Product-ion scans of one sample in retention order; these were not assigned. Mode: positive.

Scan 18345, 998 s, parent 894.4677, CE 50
767.4482=100

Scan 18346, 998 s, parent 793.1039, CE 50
106.0252=100
160.8538=88
275.9939=86

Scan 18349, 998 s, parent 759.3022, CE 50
672.7499=100
553.3121=99
654.3604=92
463.7935=86

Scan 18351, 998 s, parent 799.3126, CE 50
654.3593=100
767.4502=100
637.3308=77
772.4258=65
728.3952=62
476.2740=47

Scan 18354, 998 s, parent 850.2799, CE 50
767.4509=100
654.3567=91
847.7899=65

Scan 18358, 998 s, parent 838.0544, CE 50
120.0807=100
110.0712=94
129.1026=76
327.8119=47

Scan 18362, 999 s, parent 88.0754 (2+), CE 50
88.0754=100
70.0651=66
43.0178=15
71.6618=13
122.9393=11
69.4098=11
58.8139=10

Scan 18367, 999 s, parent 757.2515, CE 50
654.3610=100
637.3293=42

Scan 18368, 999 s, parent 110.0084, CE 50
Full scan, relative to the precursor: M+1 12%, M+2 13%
85.6742=100
52.2458=91

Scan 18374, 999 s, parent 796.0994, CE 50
720.9807=100

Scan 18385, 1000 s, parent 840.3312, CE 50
413.9415=100
650.9803=87

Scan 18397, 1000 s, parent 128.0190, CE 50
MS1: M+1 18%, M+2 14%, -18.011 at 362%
82.0652=100
60.3482=47
94.8021=39
68.6409=37
46.7716=36
90.1449=34
116.3571=33
48.1927=33

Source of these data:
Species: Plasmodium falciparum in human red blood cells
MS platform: Thermo Orbitrap Exploris 240
Time: 12 h
Strain: PfD7-GFP
Material: red blood cells
Dose: 41 µM
Health: infected
Sample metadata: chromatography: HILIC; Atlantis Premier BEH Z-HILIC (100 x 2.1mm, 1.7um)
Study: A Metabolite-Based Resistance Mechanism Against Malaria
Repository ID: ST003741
